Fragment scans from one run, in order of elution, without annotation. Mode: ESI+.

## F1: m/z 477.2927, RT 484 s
148.083:10 193.155:10 201.159:10 225.109:13 227.073:11 237.210:16 263.105:10 299.919:10 397.329:100 398.325:26 399.337:14 408.158:15 475.203:16 475.441:10

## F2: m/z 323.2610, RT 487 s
98.859:94 153.137:100 189.053:63 237.215:37 243.209:94 250.120:35 261.255:78 262.795:63 305.668:91 307.138:70 321.163:70 321.232:78 321.270:52

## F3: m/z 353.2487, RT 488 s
113.124:82 135.935:68 165.207:68 248.235:75 259.235:90 308.276:78 309.364:78 315.226:80 319.731:78 326.712:78 331.304:67 349.267:87 350.267:87 351.282:100

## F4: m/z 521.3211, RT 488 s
101.042:7 153.889:7 180.790:7 183.147:7 199.167:7 367.856:7 440.378:6 441.353:100 442.358:18 451.193:13 509.960:6 518.832:13 519.769:9 521.317:7

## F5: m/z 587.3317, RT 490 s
175.204:61 244.126:59 265.107:59 287.298:66 305.338:74 328.806:61 363.917:66 400.753:74 467.370:96 507.336:100 564.372:71 568.348:73 568.687:67 569.034:76

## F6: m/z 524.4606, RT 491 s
126.067:50 184.900:40 204.143:37 426.939:51 441.365:84 442.353:38 471.233:40 479.260:39 507.425:46 507.476:56 508.424:100 508.483:45 521.634:44 524.453:70

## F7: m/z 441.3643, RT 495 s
174.162:33 174.186:43 196.844:43 290.088:52 327.278:30 334.086:74 359.859:100 404.151:31 439.326:44 439.520:44

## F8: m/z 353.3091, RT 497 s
123.118:40 124.960:42 127.092:61 129.076:44 167.109:42 183.115:35 208.212:42 265.247:35 289.278:35 295.277:33 313.289:100 328.044:33 328.889:45 351.282:33

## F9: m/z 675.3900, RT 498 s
186.884:58 297.017:56 379.251:56 470.360:59 487.543:65 529.417:63 555.424:100 556.433:58 595.476:53 608.505:71 630.048:68 640.906:60 652.084:58 671.427:54

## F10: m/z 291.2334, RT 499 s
121.100:33 134.926:27 147.073:31 158.965:38 226.965:34 289.139:37 291.232:100

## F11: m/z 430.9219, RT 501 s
158.961:22 207.266:21 226.947:100 294.940:47 297.032:22 300.286:23 362.920:35 363.285:22 369.345:34 373.265:23 391.269:19 428.310:26 428.385:41 428.450:25

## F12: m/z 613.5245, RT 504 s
151.160:10 174.987:9 181.894:9 303.139:9 325.166:10 329.239:100 330.241:23 331.253:11 340.283:11 446.118:9 547.169:9 611.416:12 611.540:13 611.708:10

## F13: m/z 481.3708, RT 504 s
169.108:53 226.215:56 237.221:68 299.188:29 323.203:39 333.862:42 343.185:37 367.265:27 367.307:54 410.222:29 478.328:59 479.348:100 479.406:38

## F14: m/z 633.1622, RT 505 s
175.148:23 226.947:46 309.326:26 325.153:29 345.277:29 362.923:35 423.323:23 430.903:32 527.385:27 598.397:74 598.890:55 599.391:26 629.429:23 633.158:100

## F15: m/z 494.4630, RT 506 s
153.051:96 161.975:92 189.050:76 191.103:76 239.927:100 266.237:76 295.229:86 381.296:73 391.205:65 423.335:57 440.325:65 476.446:78 489.813:63 492.363:96

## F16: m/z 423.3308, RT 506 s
137.061:18 143.065:20 147.941:17 149.132:24 216.935:16 228.262:19 242.282:16 341.199:17 359.206:17 371.018:18 421.215:20 421.304:20 421.342:23 423.325:100

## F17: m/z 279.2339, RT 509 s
196.168:66 268.153:39 275.044:30 277.128:20 277.174:100

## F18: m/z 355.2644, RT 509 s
175.800:76 195.851:65 219.201:65 252.266:56 260.757:100 261.745:55 268.238:51 275.764:80 283.295:87 314.285:71 319.326:69 331.294:71 332.313:49 353.267:78

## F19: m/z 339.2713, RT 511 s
135.115:69 223.212:100 271.160:81 274.220:91 294.287:61 299.155:69 301.151:78 301.214:78 303.300:54 321.310:63 322.314:59 337.105:85 337.214:83 337.342:70

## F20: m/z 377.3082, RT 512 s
96.001:82 196.035:67 229.853:76 321.057:87 331.080:100 375.197:87 375.281:76

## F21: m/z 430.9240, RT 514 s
90.973:17 194.205:18 224.060:16 226.950:100 227.952:39 267.267:26 294.941:29 364.274:16 410.437:18 428.313:23 428.465:17 429.207:18 429.284:24 429.372:16

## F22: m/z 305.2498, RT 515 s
145.101:19 165.111:15 193.128:16 224.875:11 235.127:23 264.231:17 284.238:10 287.279:17 303.152:27 303.228:22 305.245:100

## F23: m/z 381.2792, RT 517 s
100.080:34 147.126:20 174.931:22 247.096:22 316.219:7 331.009:12 363.364:27 370.877:17 379.206:22 379.307:18 381.277:100

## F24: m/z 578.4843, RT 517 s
294.284:17 343.225:15 377.928:22 400.205:15 434.458:20 441.313:17 442.342:15 530.248:15 575.417:17 575.851:20 575.908:15 576.430:17 576.716:18 578.476:100

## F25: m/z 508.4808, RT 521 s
191.094:37 219.206:41 228.229:59 239.142:34 262.247:41 270.248:100 280.262:86 284.260:70 297.233:35 298.274:81 409.893:42 434.987:36 490.466:69 505.338:35

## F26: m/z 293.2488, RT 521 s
158.962:35 171.149:4 222.109:33 226.952:100 262.147:32 291.129:37 291.191:44

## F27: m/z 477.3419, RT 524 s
75.098:100 159.895:51 225.107:44 226.950:55 227.841:27 237.234:46 250.184:59 263.115:46 279.189:56 407.154:38 474.284:72 475.285:48 475.294:44 475.331:58

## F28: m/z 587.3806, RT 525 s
158.972:23 197.118:25 379.915:21 383.216:28 472.764:25 521.397:23 547.312:22 552.347:25 553.377:100 553.888:82 554.380:80 561.393:23 584.406:29 585.147:25

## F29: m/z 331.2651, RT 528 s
234.191:53 263.125:88 264.120:100 329.182:82

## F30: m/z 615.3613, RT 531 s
107.965:12 164.919:11 239.093:13 275.140:13 449.279:12 535.378:13 545.353:12 546.390:11 574.889:12 582.400:100 582.902:48 583.403:26 610.391:12 613.708:16

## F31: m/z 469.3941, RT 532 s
95.080:53 195.093:34 226.965:52 252.851:37 267.157:49 274.704:48 352.792:65 368.805:52 418.399:46 437.124:43 438.277:53 439.390:44 465.964:60 466.373:100

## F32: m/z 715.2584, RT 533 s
164.921:100 210.932:20 232.904:34 245.231:23 300.796:19 300.894:76 327.217:18 579.270:23 582.387:20 582.920:18 647.262:49 648.265:24 713.458:24 713.554:26

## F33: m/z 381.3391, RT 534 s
107.971:100 114.096:58 122.926:82 243.933:47 281.886:60 313.101:89 337.924:84 339.921:56 340.901:51 375.655:79 377.065:86 379.240:49 379.271:65 379.303:51

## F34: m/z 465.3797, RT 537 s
158.961:24 165.064:21 207.178:36 290.969:21 303.160:20 381.326:34 420.856:30 425.338:21 436.381:21 462.381:27 463.195:21 463.263:30 463.304:25 463.348:100

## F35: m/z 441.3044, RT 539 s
128.117:10 201.127:15 214.251:11 243.287:18 268.295:14 270.312:12 271.307:11 301.230:11 340.074:13 423.674:9 438.347:10 438.501:100 439.501:89 441.299:53

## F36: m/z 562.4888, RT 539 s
226.945:75 299.257:65 354.880:51 362.960:59 493.238:62 494.254:54 510.329:75 518.278:59 529.800:54 556.357:100 558.406:65 560.425:56 560.458:79 560.498:93

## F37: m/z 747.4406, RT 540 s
214.155:81 226.946:100 359.276:76 387.203:71 430.928:76 447.276:72 487.366:79 527.293:71 627.475:90 628.481:97 676.433:74 724.423:91 729.451:76 745.857:78

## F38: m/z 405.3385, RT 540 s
180.996:12 200.952:90 203.032:84 226.952:66 283.264:78 293.024:66 359.148:62 359.235:82 361.313:58 382.253:30 403.316:92 403.345:100

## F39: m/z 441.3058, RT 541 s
100.916:29 191.144:34 211.125:32 214.251:66 215.257:70 241.771:34 256.305:36 285.240:46 312.899:32 382.404:34 438.502:100 439.268:33 439.334:30 439.505:87

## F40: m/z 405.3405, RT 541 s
122.096:34 132.983:52 229.194:61 246.210:100 266.181:82 271.178:85 283.230:52 291.683:25 337.187:54 399.916:87 402.268:64 403.317:72 403.710:30

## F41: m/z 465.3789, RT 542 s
149.044:100 226.951:96 280.224:92 282.762:96 313.023:76 315.836:82 331.243:80 343.785:100 372.779:88 374.407:82 380.171:82 398.243:90 430.921:82 435.531:76

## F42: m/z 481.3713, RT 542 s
167.065:37 217.119:51 250.253:50 305.202:49 365.281:100 366.287:39 379.290:50 407.299:39 423.315:42 441.299:61 447.050:44 464.440:43 464.470:43 479.353:41

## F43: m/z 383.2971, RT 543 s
158.962:67 176.981:21 267.834:9 287.120:47 337.313:63 343.261:95 356.916:100 363.060:16 380.905:72 381.227:60

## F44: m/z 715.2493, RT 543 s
142.936:20 143.935:21 164.919:75 226.949:20 232.906:80 300.894:51 302.891:20 311.286:20 647.263:100 648.268:36 649.231:31 711.467:24 712.124:20 715.252:35

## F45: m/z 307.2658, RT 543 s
198.105:34 238.078:28 249.190:49 263.872:42 268.108:27 305.102:22 305.165:100

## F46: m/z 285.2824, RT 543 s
83.116:14 95.086:12 134.139:13 137.129:11 157.126:15 201.173:14 238.220:12 245.107:9 257.246:100 258.257:15 259.252:13 259.916:9 275.257:22 283.214:9

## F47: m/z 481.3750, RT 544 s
116.130:64 165.090:43 209.942:48 230.913:48 232.179:54 296.226:51 336.269:45 365.274:50 365.286:50 367.289:36 417.338:52 423.323:100 424.352:39 441.286:89

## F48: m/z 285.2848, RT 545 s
159.133:12 181.155:45 243.228:37 254.309:29 256.988:32 257.251:100 275.246:26

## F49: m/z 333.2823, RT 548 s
122.059:45 146.984:100 215.860:13 263.135:57 329.872:38

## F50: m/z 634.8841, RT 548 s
106.103:36 162.026:38 207.097:38 226.956:63 331.218:37 362.923:81 363.934:63 430.909:100 498.897:40 498.909:81 599.393:37 631.431:53 632.089:49 632.530:47

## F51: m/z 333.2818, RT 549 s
169.837:52 207.094:79 216.923:56 286.062:61 311.796:68 312.907:48 331.212:100 331.262:77

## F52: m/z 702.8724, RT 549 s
158.962:26 226.947:25 243.185:22 362.923:28 430.842:15 430.916:100 466.364:15 498.902:41 566.890:18 570.089:15 658.045:15 665.485:15 698.966:18 702.865:16

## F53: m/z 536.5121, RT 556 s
109.110:61 226.956:49 238.245:57 250.247:50 254.141:47 262.251:68 263.242:49 280.258:63 298.275:53 299.272:100 336.941:64 362.931:92 480.446:51 519.495:74

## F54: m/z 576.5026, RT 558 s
142.939:54 164.918:92 184.889:54 190.982:54 226.953:52 254.153:63 363.283:60 430.887:54 437.415:56 484.858:56 497.433:67 531.704:65 532.030:65 576.499:100

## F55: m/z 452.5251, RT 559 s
76.091:58 188.973:94 228.264:90 229.270:86 242.291:80 259.021:54 269.304:60 270.319:100 271.323:80 293.784:78 346.323:76 413.268:52 450.239:76 450.419:94

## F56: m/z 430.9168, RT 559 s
90.978:6 120.006:6 154.873:6 158.960:12 208.214:7 226.212:8 226.769:6 226.951:100 228.959:6 294.948:6 343.422:7 362.919:11 428.736:6 429.305:12

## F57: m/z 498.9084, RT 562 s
81.030:9 192.837:8 213.029:10 226.948:100 294.934:15 318.230:8 320.891:9 362.925:30 364.941:10 428.200:12 431.910:10 475.379:9 496.264:12 497.362:9

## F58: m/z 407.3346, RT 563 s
228.950:67 237.792:35 256.809:33 328.844:100 336.030:9 362.300:80 378.235:72 404.678:69 405.175:48 405.255:54 405.349:81

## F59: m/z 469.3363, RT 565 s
127.829:57 208.096:41 228.258:36 268.951:46 271.319:47 277.156:62 336.921:47 347.227:37 466.366:53 466.538:69 466.817:45 467.191:63 467.290:42 467.383:100

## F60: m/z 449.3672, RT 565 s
138.031:53 139.011:56 180.991:61 188.979:44 228.168:49 228.271:71 242.926:43 270.312:100 315.135:46 331.343:52 370.821:59 381.299:43 439.142:44 446.770:46

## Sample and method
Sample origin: Homo sapiens
MS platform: maXis
Preparation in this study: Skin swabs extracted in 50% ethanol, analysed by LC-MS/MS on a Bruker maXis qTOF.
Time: day 4
Material: facial skin swab
Title: 3D molecular analysis of skin surface Time Course -man-Face. MS/MS Data
